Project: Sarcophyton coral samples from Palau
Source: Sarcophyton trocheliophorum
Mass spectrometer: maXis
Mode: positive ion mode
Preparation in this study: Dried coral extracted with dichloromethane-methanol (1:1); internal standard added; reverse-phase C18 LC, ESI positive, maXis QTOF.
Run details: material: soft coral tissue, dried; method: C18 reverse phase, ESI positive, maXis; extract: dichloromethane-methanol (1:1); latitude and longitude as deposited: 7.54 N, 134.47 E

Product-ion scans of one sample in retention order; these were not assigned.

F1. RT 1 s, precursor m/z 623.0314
289.9293 [5%]; 331.9456 [8%]; 351.9501 [7%]; 353.9480 [4%]; 393.9637 [17%]; 413.9704 [9%]; 415.9655 [11%]; 455.9827 [17%]; 457.9801 [7%]; 475.9895 [14%]; 477.9855 [29%]; 540.0041 [88%]; 541.0073 [10%]; 558.0154 [23%]; 559.0210 [4%]; 623.0321 [100%]

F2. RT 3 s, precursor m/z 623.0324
269.9237 [4%]; 289.9316 [4%]; 331.9425 [8%]; 333.9420 [4%]; 351.9507 [6%]; 353.9467 [4%]; 393.9639 [17%]; 413.9723 [11%]; 415.9682 [8%]; 455.9841 [14%]; 457.9798 [4%]; 475.9896 [16%]; 477.9858 [26%]; 540.0045 [78%]; 541.0061 [8%]; 558.0153 [26%]; 623.0314 [100%]

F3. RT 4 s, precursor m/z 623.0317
289.9307 [5%]; 331.9443 [7%]; 351.9502 [9%]; 373.9575 [4%]; 393.9627 [13%]; 413.9696 [10%]; 415.9657 [10%]; 455.9822 [12%]; 457.9781 [6%]; 475.9901 [16%]; 477.9850 [32%]; 478.9783 [4%]; 540.0045 [82%]; 541.0066 [9%]; 558.0139 [28%]; 623.0307 [100%]

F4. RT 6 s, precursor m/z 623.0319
269.9230 [4%]; 289.9311 [6%]; 331.9440 [11%]; 351.9512 [8%]; 353.9460 [5%]; 373.9535 [4%]; 393.9633 [18%]; 413.9703 [14%]; 415.9662 [14%]; 455.9832 [14%]; 457.9780 [6%]; 475.9896 [20%]; 477.9860 [36%]; 540.0036 [88%]; 541.0054 [9%]; 558.0153 [26%]; 623.0323 [100%]

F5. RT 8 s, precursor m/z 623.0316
269.9213 [4%]; 331.9456 [8%]; 351.9513 [7%]; 353.9448 [4%]; 373.9550 [4%]; 393.9637 [18%]; 413.9707 [12%]; 415.9651 [13%]; 455.9828 [17%]; 457.9820 [5%]; 475.9878 [18%]; 477.9854 [37%]; 540.0035 [91%]; 541.0073 [9%]; 558.0161 [32%]; 623.0311 [100%]

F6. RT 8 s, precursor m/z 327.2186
93.0352 [6%]; 95.0525 [6%]; 107.0539 [11%]; 109.0721 [6%]; 117.0419 [5%]; 119.0550 [11%]; 121.0735 [13%]; 133.0725 [6%]; 135.0859 [8%]; 154.0680 [6%]; 159.0913 [8%]; 161.1093 [7%]; 193.0533 [5%]; 218.8727 [5%]; 262.9148 [5%]; 309.2064 [6%]; 325.1985 [10%]; 327.2188 [100%]

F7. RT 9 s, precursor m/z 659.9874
325.2015 [8%]; 327.2185 [47%]; 328.2187 [10%]; 339.1817 [20%]; 340.1822 [11%]; 341.1998 [100%]; 342.2037 [25%]; 342.2374 [8%]; 343.2162 [34%]; 344.2188 [13%]; 345.2308 [14%]; 353.1977 [5%]; 355.1765 [40%]; 357.1919 [11%]; 358.2041 [5%]; 359.2140 [14%]; 359.2520 [7%]; 560.7589 [4%]

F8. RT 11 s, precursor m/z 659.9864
325.1987 [11%]; 327.2178 [35%]; 328.2249 [16%]; 339.1832 [18%]; 340.1898 [9%]; 341.1980 [100%]; 342.2029 [26%]; 343.1825 [15%]; 343.2118 [28%]; 345.1945 [6%]; 345.2226 [6%]; 346.2293 [4%]; 354.2004 [6%]; 355.1780 [41%]; 356.1844 [7%]; 357.1965 [15%]; 358.2015 [4%]; 359.2490 [13%]

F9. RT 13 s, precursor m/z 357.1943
145.9599 [5%]; 154.9440 [7%]; 162.9698 [10%]; 172.9558 [5%]; 182.9411 [44%]; 183.9395 [10%]; 184.9403 [12%]; 190.9677 [28%]; 191.9699 [5%]; 192.9661 [5%]; 200.9526 [38%]; 201.9536 [6%]; 202.9501 [8%]; 216.9323 [7%]; 218.9658 [100%]; 219.9669 [33%]; 220.9637 [37%]; 228.9869 [5%]

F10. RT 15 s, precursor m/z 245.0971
100.0799 [9%]; 104.0759 [22%]; 118.0935 [13%]; 137.0446 [32%]; 138.0509 [6%]; 150.0537 [18%]; 151.0616 [9%]; 155.0580 [6%]; 163.0625 [6%]; 168.0662 [7%]; 184.0625 [25%]; 185.0695 [6%]; 186.0788 [100%]; 187.0821 [7%]; 198.0590 [16%]; 209.0733 [10%]; 230.0728 [30%]; 245.0970 [52%]

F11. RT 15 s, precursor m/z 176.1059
82.0294 [4%]; 83.0376 [5%]; 84.0463 [3%]; 84.9943 [19%]; 88.9903 [5%]; 98.0639 [7%]; 114.0617 [33%]; 115.0652 [5%]; 117.0261 [4%]; 127.0347 [12%]; 128.0790 [11%]; 142.0608 [12%]; 174.0900 [100%]; 176.1061 [27%]

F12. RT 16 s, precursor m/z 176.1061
71.0235 [3%]; 82.0306 [8%]; 83.0388 [7%]; 84.9939 [8%]; 87.0101 [5%]; 87.0340 [5%]; 88.9898 [6%]; 98.0640 [10%]; 102.0239 [4%]; 112.0826 [3%]; 114.0617 [41%]; 117.0248 [5%]; 126.0278 [3%]; 127.0350 [11%]; 128.0790 [15%]; 142.0607 [10%]; 174.0903 [100%]; 176.1054 [35%]

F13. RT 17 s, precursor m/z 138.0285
65.0015 [5%]; 67.0152 [2%]; 77.9983 [23%]; 79.0059 [7%]; 80.0148 [2%]; 92.0166 [37%]; 93.0232 [17%]; 94.0323 [55%]; 95.0378 [3%]; 96.0115 [14%]; 110.0053 [5%]; 110.0299 [16%]; 119.0072 [8%]; 123.0263 [2%]; 125.0183 [3%]; 136.0153 [2%]; 138.0286 [100%]

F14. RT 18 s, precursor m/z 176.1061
82.0295 [8%]; 83.0382 [7%]; 84.0442 [4%]; 84.9938 [14%]; 87.0110 [5%]; 92.8677 [7%]; 96.0497 [7%]; 98.0629 [6%]; 114.0613 [39%]; 116.0781 [5%]; 117.0244 [10%]; 125.0427 [5%]; 127.0332 [14%]; 128.0799 [17%]; 135.0665 [7%]; 142.0603 [16%]; 174.0906 [100%]; 176.1067 [34%]

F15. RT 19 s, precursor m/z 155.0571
95.0277 [18%]; 109.0457 [100%]; 110.0531 [59%]; 111.0584 [5%]; 137.0450 [9%]; 155.0572 [45%]

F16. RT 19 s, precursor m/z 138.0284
65.0005 [5%]; 77.9990 [18%]; 79.0042 [9%]; 92.0163 [50%]; 93.0245 [16%]; 94.0325 [72%]; 95.0356 [7%]; 96.0120 [14%]; 106.0014 [2%]; 110.0054 [4%]; 110.0301 [11%]; 111.0337 [2%]; 119.0052 [5%]; 125.0203 [3%]; 138.0283 [100%]

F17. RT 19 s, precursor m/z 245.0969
84.9940 [36%]; 111.0380 [8%]; 137.0432 [20%]; 138.0491 [11%]; 150.0538 [16%]; 155.0313 [6%]; 155.0575 [11%]; 163.0642 [7%]; 168.0673 [8%]; 184.0619 [33%]; 186.0786 [100%]; 187.0792 [9%]; 194.0482 [7%]; 209.0719 [14%]; 212.1490 [14%]; 214.1618 [19%]; 230.0726 [30%]; 245.0969 [48%]

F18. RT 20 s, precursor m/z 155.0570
95.0279 [19%]; 109.0456 [100%]; 110.0533 [59%]; 111.0590 [7%]; 137.0443 [11%]; 155.0572 [41%]

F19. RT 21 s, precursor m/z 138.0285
64.9985 [3%]; 77.9990 [19%]; 78.9866 [2%]; 79.0056 [8%]; 80.0114 [2%]; 92.0168 [40%]; 93.0231 [24%]; 94.0324 [48%]; 95.0350 [2%]; 96.0113 [10%]; 97.0430 [4%]; 109.0095 [3%]; 110.0033 [3%]; 110.0302 [12%]; 119.0036 [2%]; 121.0608 [3%]; 136.0135 [4%]; 138.0285 [100%]

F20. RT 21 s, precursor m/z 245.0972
97.0686 [10%]; 114.0363 [60%]; 114.0983 [100%]; 137.0443 [27%]; 150.0530 [17%]; 151.0599 [11%]; 156.1227 [23%]; 168.1166 [83%]; 184.0631 [15%]; 185.0700 [12%]; 186.0788 [85%]; 186.1278 [24%]; 197.0730 [11%]; 209.0737 [18%]; 210.1416 [40%]; 214.1608 [19%]; 230.0720 [41%]; 245.0980 [34%]

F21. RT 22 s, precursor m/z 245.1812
72.0077 [14%]; 84.0088 [8%]; 110.0304 [7%]; 114.0360 [47%]; 114.0985 [100%]; 137.0438 [27%]; 144.0535 [8%]; 150.0536 [13%]; 156.1227 [25%]; 168.1153 [77%]; 169.1185 [13%]; 184.0611 [14%]; 186.0782 [58%]; 186.1260 [20%]; 210.1414 [44%]; 211.1445 [8%]; 214.1613 [17%]; 230.0716 [22%]

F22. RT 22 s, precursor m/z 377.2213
91.0178 [3%]; 119.0563 [4%]; 131.0577 [5%]; 135.0533 [3%]; 135.0890 [4%]; 138.0319 [2%]; 143.0578 [4%]; 145.0767 [5%]; 153.0349 [2%]; 161.0718 [3%]; 171.0957 [3%]; 185.0784 [3%]; 201.1080 [3%]; 210.1262 [3%]; 277.1253 [3%]; 359.2133 [5%]; 375.2048 [16%]; 377.2220 [100%]

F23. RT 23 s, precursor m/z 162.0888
91.0208 [3%]; 93.0392 [4%]; 102.0600 [19%]; 103.0081 [3%]; 105.0378 [6%]; 119.0565 [3%]; 130.0578 [4%]; 131.0569 [4%]; 140.0034 [5%]; 141.0018 [3%]; 162.0891 [100%]

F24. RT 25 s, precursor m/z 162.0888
102.0592 [20%]; 103.0085 [7%]; 121.9908 [3%]; 145.0412 [3%]; 160.0729 [3%]; 162.0890 [100%]

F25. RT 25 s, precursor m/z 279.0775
92.0163 [28%]; 93.0216 [3%]; 95.0268 [4%]; 107.0290 [3%]; 108.0138 [64%]; 109.0173 [4%]; 122.0423 [8%]; 123.0493 [3%]; 124.0586 [100%]; 125.0432 [3%]; 125.0621 [6%]; 155.9870 [56%]; 156.9896 [3%]; 186.0119 [40%]; 204.0239 [59%]; 205.0264 [4%]; 213.0948 [24%]; 279.0771 [16%]

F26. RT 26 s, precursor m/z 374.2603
107.0548 [78%]; 119.0569 [100%]; 131.0592 [59%]; 133.0729 [50%]; 143.0604 [59%]; 145.0768 [43%]; 147.0541 [56%]; 157.0805 [40%]; 159.0576 [62%]; 159.0901 [90%]; 169.0758 [42%]; 173.0743 [67%]; 173.1095 [47%]; 177.0675 [39%]; 185.1107 [46%]; 189.1082 [38%]; 317.1601 [75%]; 372.2610 [38%]

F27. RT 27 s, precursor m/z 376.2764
91.0234 [45%]; 97.0314 [43%]; 105.0388 [100%]; 107.0532 [71%]; 119.0533 [45%]; 121.0714 [59%]; 145.0742 [57%]; 147.0914 [85%]; 157.0757 [64%]; 159.0917 [64%]; 173.1116 [78%]; 175.0554 [53%]; 195.0940 [51%]; 197.1142 [46%]; 267.1976 [43%]; 320.2095 [43%]; 359.2020 [44%]; 376.2801 [52%]

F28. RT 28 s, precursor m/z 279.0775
92.0163 [24%]; 93.0222 [4%]; 95.0276 [4%]; 105.0395 [4%]; 107.0306 [3%]; 108.0137 [59%]; 109.0166 [3%]; 122.0431 [9%]; 123.0503 [5%]; 124.0584 [100%]; 125.0615 [7%]; 147.0916 [3%]; 155.9870 [36%]; 186.0123 [29%]; 204.0247 [42%]; 213.0956 [18%]; 279.0765 [11%]

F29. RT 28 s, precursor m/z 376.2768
93.0369 [55%]; 95.0539 [67%]; 105.0409 [84%]; 121.0712 [59%]; 123.0512 [82%]; 133.0737 [94%]; 143.0598 [70%]; 145.0734 [91%]; 147.0894 [50%]; 157.0770 [67%]; 159.0945 [64%]; 163.0520 [71%]; 173.0762 [83%]; 197.1158 [51%]; 317.1613 [100%]; 357.1913 [76%]; 374.1989 [78%]; 376.2744 [92%]

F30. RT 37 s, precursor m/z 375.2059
93.0385 [5%]; 105.0399 [5%]; 107.0546 [6%]; 109.0710 [7%]; 119.0562 [5%]; 121.0717 [7%]; 133.0742 [6%]; 173.1092 [8%]; 197.1133 [5%]; 213.1103 [6%]; 213.1414 [6%]; 291.1432 [6%]; 317.1641 [12%]; 355.1756 [5%]; 357.1927 [5%]; 359.2141 [5%]; 373.1896 [18%]; 375.2075 [100%]

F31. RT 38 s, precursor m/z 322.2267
98.0279 [100%]; 105.0391 [21%]; 107.0546 [31%]; 119.0568 [15%]; 121.0718 [13%]; 126.0632 [13%]; 131.0588 [12%]; 133.0737 [59%]; 147.0910 [18%]; 151.0854 [11%]; 157.0769 [11%]; 173.1096 [27%]; 175.0904 [19%]; 191.1224 [17%]; 193.1011 [13%]; 209.1351 [19%]; 304.2151 [16%]; 322.2274 [41%]

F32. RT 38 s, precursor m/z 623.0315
289.9328 [4%]; 331.9427 [6%]; 351.9508 [4%]; 393.9618 [13%]; 413.9704 [8%]; 415.9659 [9%]; 455.9817 [13%]; 457.9787 [6%]; 475.9892 [14%]; 477.9855 [26%]; 540.0034 [69%]; 541.0069 [9%]; 558.0150 [23%]; 623.0327 [100%]

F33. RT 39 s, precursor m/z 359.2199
107.0549 [86%]; 109.0704 [22%]; 121.0731 [39%]; 122.0670 [28%]; 131.0570 [53%]; 133.0752 [22%]; 135.0903 [22%]; 149.0701 [48%]; 159.0606 [29%]; 159.0938 [26%]; 161.0736 [35%]; 164.0823 [37%]; 176.0853 [31%]; 188.0848 [23%]; 205.1120 [55%]; 343.2138 [100%]; 357.1550 [26%]; 357.1937 [58%]

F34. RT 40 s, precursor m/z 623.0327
289.9286 [4%]; 331.9426 [8%]; 349.9551 [4%]; 351.9509 [5%]; 393.9637 [17%]; 413.9708 [10%]; 415.9656 [8%]; 455.9825 [12%]; 457.9802 [5%]; 475.9900 [16%]; 477.9848 [28%]; 540.0047 [81%]; 541.0048 [9%]; 558.0160 [26%]; 559.0154 [4%]; 623.0317 [100%]

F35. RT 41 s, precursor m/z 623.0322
269.9226 [4%]; 289.9302 [7%]; 290.9167 [5%]; 331.9450 [9%]; 351.9518 [7%]; 353.9468 [5%]; 393.9633 [18%]; 395.9586 [4%]; 413.9706 [12%]; 415.9671 [11%]; 455.9832 [17%]; 457.9785 [5%]; 475.9874 [15%]; 477.9868 [30%]; 540.0042 [84%]; 541.0048 [8%]; 558.0148 [28%]; 623.0328 [100%]

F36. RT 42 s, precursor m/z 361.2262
93.0370 [10%]; 107.0536 [7%]; 119.0580 [5%]; 121.0371 [5%]; 121.0715 [6%]; 124.0446 [5%]; 133.0754 [15%]; 135.0862 [5%]; 145.0768 [9%]; 151.0758 [5%]; 157.0779 [7%]; 159.0944 [6%]; 209.1120 [7%]; 341.1995 [7%]; 342.2017 [7%]; 343.2159 [15%]; 359.2097 [100%]; 361.2265 [100%]

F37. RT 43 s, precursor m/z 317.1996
93.0368 [44%]; 95.0524 [42%]; 105.0388 [82%]; 107.0552 [72%]; 109.0709 [38%]; 119.0563 [72%]; 131.0573 [58%]; 133.0748 [93%]; 143.0594 [41%]; 145.0753 [100%]; 147.0558 [42%]; 147.0910 [45%]; 157.0765 [45%]; 159.0927 [81%]; 161.0714 [44%]; 169.0779 [37%]; 171.0938 [45%]; 173.1114 [38%]

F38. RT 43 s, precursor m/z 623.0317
287.9344 [4%]; 290.9176 [4%]; 309.9413 [4%]; 331.9445 [8%]; 351.9491 [4%]; 373.9547 [4%]; 393.9634 [16%]; 413.9697 [13%]; 415.9648 [9%]; 455.9808 [14%]; 457.9780 [5%]; 475.9898 [19%]; 477.9849 [32%]; 540.0038 [72%]; 541.0068 [9%]; 558.0152 [25%]; 559.0184 [4%]; 623.0314 [100%]

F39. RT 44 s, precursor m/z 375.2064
119.0615 [3%]; 121.0721 [6%]; 123.0517 [3%]; 133.0737 [7%]; 145.0774 [4%]; 147.0552 [3%]; 161.0711 [4%]; 161.1065 [5%]; 207.0780 [3%]; 225.1082 [3%]; 275.1490 [3%]; 299.1897 [3%]; 317.1570 [11%]; 319.1754 [9%]; 357.1858 [3%]; 359.2077 [3%]; 373.1925 [38%]; 375.2051 [100%]

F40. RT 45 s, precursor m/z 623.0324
289.9300 [7%]; 290.9129 [4%]; 291.9270 [4%]; 329.9485 [5%]; 331.9448 [10%]; 351.9507 [7%]; 353.9465 [4%]; 393.9626 [20%]; 413.9699 [13%]; 415.9673 [15%]; 455.9807 [19%]; 457.9775 [6%]; 475.9888 [19%]; 477.9850 [34%]; 540.0041 [83%]; 541.0069 [11%]; 558.0161 [28%]; 623.0314 [100%]

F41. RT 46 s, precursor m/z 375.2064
91.0204 [3%]; 95.0519 [6%]; 105.0367 [9%]; 107.0557 [4%]; 123.0513 [20%]; 133.0725 [4%]; 145.0750 [8%]; 147.0902 [6%]; 157.0783 [4%]; 159.0957 [4%]; 163.0885 [4%]; 165.0699 [5%]; 173.0753 [4%]; 175.0521 [5%]; 317.1597 [16%]; 355.1789 [9%]; 373.1908 [42%]; 375.2061 [100%]

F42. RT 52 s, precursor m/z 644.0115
267.1410 [3%]; 315.1474 [8%]; 325.2003 [24%]; 326.2071 [7%]; 327.2192 [100%]; 328.2191 [27%]; 329.2390 [3%]; 337.1653 [3%]; 339.1803 [13%]; 340.1824 [4%]; 341.1969 [14%]; 342.2065 [6%]; 343.2118 [7%]; 357.2027 [3%]; 359.2158 [4%]; 622.0209 [3%]; 644.0114 [6%]

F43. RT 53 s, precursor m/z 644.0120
309.2055 [6%]; 315.1420 [6%]; 325.2010 [17%]; 326.2052 [4%]; 327.2195 [100%]; 328.2231 [25%]; 339.1812 [14%]; 340.1840 [4%]; 341.1989 [17%]; 342.2004 [4%]; 343.2089 [3%]; 355.1854 [3%]; 644.0102 [13%]

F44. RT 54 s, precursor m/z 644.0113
325.2034 [19%]; 327.2186 [100%]; 328.2227 [27%]; 329.1149 [3%]; 331.1392 [4%]; 333.1565 [4%]; 339.1830 [14%]; 341.1984 [23%]; 602.0214 [4%]; 644.0103 [8%]

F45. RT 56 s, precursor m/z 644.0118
313.1302 [4%]; 317.1642 [3%]; 325.2021 [18%]; 326.2102 [6%]; 327.1729 [3%]; 327.2185 [100%]; 328.2216 [29%]; 329.2291 [6%]; 333.1629 [4%]; 339.1820 [9%]; 340.1830 [4%]; 341.1987 [14%]; 355.1768 [5%]; 357.1963 [4%]; 377.2195 [4%]; 397.8684 [4%]; 644.0099 [15%]

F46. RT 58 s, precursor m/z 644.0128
313.1313 [4%]; 315.1418 [3%]; 325.1992 [22%]; 326.2047 [7%]; 327.2194 [100%]; 328.2222 [23%]; 329.2309 [6%]; 339.1815 [9%]; 341.1979 [17%]; 343.1773 [4%]; 343.2149 [4%]; 357.1966 [3%]; 375.2040 [4%]; 622.0307 [3%]; 644.0152 [5%]

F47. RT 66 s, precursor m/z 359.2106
105.0386 [6%]; 107.0552 [9%]; 119.0579 [6%]; 139.0868 [6%]; 145.0751 [12%]; 156.0727 [6%]; 159.0940 [12%]; 171.0954 [6%]; 183.0967 [6%]; 195.0973 [8%]; 233.0958 [6%]; 253.1763 [6%]; 267.8762 [6%]; 301.1647 [7%]; 339.1450 [6%]; 357.1944 [23%]; 357.2428 [7%]; 359.2104 [100%]

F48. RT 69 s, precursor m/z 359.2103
110.0320 [5%]; 119.0565 [10%]; 121.0729 [9%]; 131.0596 [11%]; 145.0764 [14%]; 159.0907 [13%]; 161.1091 [8%]; 169.0760 [6%]; 171.0886 [10%]; 173.0717 [8%]; 181.0813 [6%]; 183.0958 [6%]; 185.1125 [9%]; 187.1230 [6%]; 211.1256 [6%]; 341.2056 [7%]; 357.1938 [39%]; 359.2103 [100%]

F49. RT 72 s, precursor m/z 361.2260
93.0410 [4%]; 105.0396 [8%]; 107.0534 [4%]; 133.0728 [6%]; 135.0541 [4%]; 145.0743 [3%]; 147.0910 [7%]; 157.0772 [3%]; 159.0972 [3%]; 161.1058 [3%]; 171.0928 [7%]; 213.1399 [3%]; 301.1651 [4%]; 302.2369 [5%]; 341.1972 [6%]; 343.2129 [3%]; 359.2108 [30%]; 361.2268 [100%]

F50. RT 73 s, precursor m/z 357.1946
93.0385 [9%]; 107.0552 [16%]; 145.0743 [15%]; 157.0772 [7%]; 163.0905 [9%]; 169.0772 [9%]; 173.1127 [9%]; 182.0856 [7%]; 197.1140 [7%]; 200.0111 [6%]; 229.1427 [9%]; 276.8730 [10%]; 294.8887 [8%]; 297.1342 [11%]; 341.2018 [7%]; 355.1771 [28%]; 355.2166 [11%]; 357.1943 [100%]

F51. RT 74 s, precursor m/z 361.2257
81.0367 [7%]; 93.0367 [7%]; 105.0383 [11%]; 119.0566 [10%]; 121.0338 [6%]; 133.0746 [7%]; 157.0765 [5%]; 159.0520 [6%]; 169.0756 [7%]; 173.1116 [7%]; 187.1268 [9%]; 197.1138 [5%]; 199.1279 [11%]; 301.1624 [6%]; 343.2176 [8%]; 359.1757 [9%]; 359.2090 [32%]; 361.2274 [100%]

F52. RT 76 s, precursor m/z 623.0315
287.9354 [4%]; 289.9300 [6%]; 291.9261 [4%]; 329.9469 [4%]; 331.9436 [13%]; 351.9514 [6%]; 393.9642 [20%]; 395.9586 [4%]; 413.9713 [11%]; 415.9660 [10%]; 455.9820 [16%]; 457.9805 [6%]; 475.9899 [17%]; 477.9850 [32%]; 540.0040 [82%]; 541.0066 [8%]; 558.0152 [27%]; 623.0320 [100%]

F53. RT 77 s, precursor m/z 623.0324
125.9638 [4%]; 269.9223 [5%]; 289.9295 [7%]; 291.9243 [4%]; 331.9442 [8%]; 351.9511 [7%]; 391.9641 [4%]; 393.9631 [18%]; 413.9714 [11%]; 415.9686 [11%]; 455.9848 [15%]; 457.9817 [6%]; 475.9911 [19%]; 477.9868 [32%]; 540.0038 [86%]; 541.0077 [9%]; 558.0156 [32%]; 623.0316 [100%]

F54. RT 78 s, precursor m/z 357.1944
102.0307 [7%]; 119.0573 [13%]; 129.0429 [8%]; 131.0590 [19%]; 137.0686 [9%]; 147.0912 [10%]; 157.0390 [7%]; 157.0787 [14%]; 160.9893 [9%]; 173.1099 [7%]; 175.0922 [8%]; 197.1133 [8%]; 223.0895 [7%]; 337.2447 [7%]; 355.1790 [47%]; 355.2151 [13%]; 355.2618 [9%]; 357.1917 [100%]

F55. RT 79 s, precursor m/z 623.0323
289.9307 [6%]; 291.9245 [4%]; 331.9431 [11%]; 351.9509 [7%]; 353.9488 [4%]; 393.9642 [17%]; 395.9613 [4%]; 413.9704 [11%]; 415.9656 [9%]; 455.9818 [18%]; 457.9768 [5%]; 475.9890 [18%]; 477.9840 [29%]; 478.9837 [4%]; 540.0030 [84%]; 541.0063 [11%]; 558.0154 [25%]; 623.0312 [100%]

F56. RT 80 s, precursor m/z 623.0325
269.9229 [5%]; 289.9310 [7%]; 331.9427 [11%]; 351.9505 [8%]; 353.9484 [4%]; 373.9543 [4%]; 393.9638 [16%]; 413.9721 [11%]; 415.9666 [12%]; 455.9819 [17%]; 457.9775 [4%]; 475.9901 [18%]; 477.9848 [36%]; 478.9825 [4%]; 540.0039 [82%]; 541.0082 [9%]; 558.0150 [27%]; 623.0317 [100%]

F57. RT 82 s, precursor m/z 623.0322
289.9298 [6%]; 331.9431 [8%]; 351.9514 [6%]; 353.9484 [4%]; 373.9550 [4%]; 393.9647 [14%]; 395.9584 [4%]; 413.9737 [10%]; 415.9671 [12%]; 455.9834 [14%]; 457.9764 [5%]; 475.9893 [16%]; 477.9847 [28%]; 478.9864 [4%]; 540.0046 [74%]; 541.0083 [10%]; 558.0150 [23%]; 623.0322 [100%]

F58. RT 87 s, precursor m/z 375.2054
93.0342 [5%]; 105.0395 [5%]; 135.0522 [6%]; 143.0588 [5%]; 147.0909 [7%]; 183.0928 [7%]; 207.0802 [8%]; 231.1229 [6%]; 301.1625 [5%]; 315.1465 [8%]; 317.1613 [13%]; 329.1602 [8%]; 331.1775 [7%]; 345.1910 [6%]; 355.1775 [13%]; 357.1936 [9%]; 373.1904 [71%]; 375.2048 [100%]

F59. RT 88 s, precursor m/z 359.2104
93.0375 [9%]; 105.0383 [4%]; 107.0544 [6%]; 121.0686 [3%]; 133.0744 [4%]; 147.0890 [4%]; 157.0778 [9%]; 159.0918 [4%]; 161.0777 [5%]; 177.0672 [4%]; 197.1146 [5%]; 214.8978 [4%]; 219.0941 [3%]; 299.1631 [4%]; 314.1897 [3%]; 341.1941 [5%]; 357.1922 [17%]; 359.2083 [100%]

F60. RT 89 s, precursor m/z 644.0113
315.1416 [4%]; 325.2035 [14%]; 326.2062 [5%]; 327.2186 [100%]; 328.2220 [25%]; 329.2295 [5%]; 339.1825 [9%]; 341.1999 [12%]; 342.2021 [4%]; 357.1978 [3%]; 361.2222 [4%]; 644.0097 [9%]
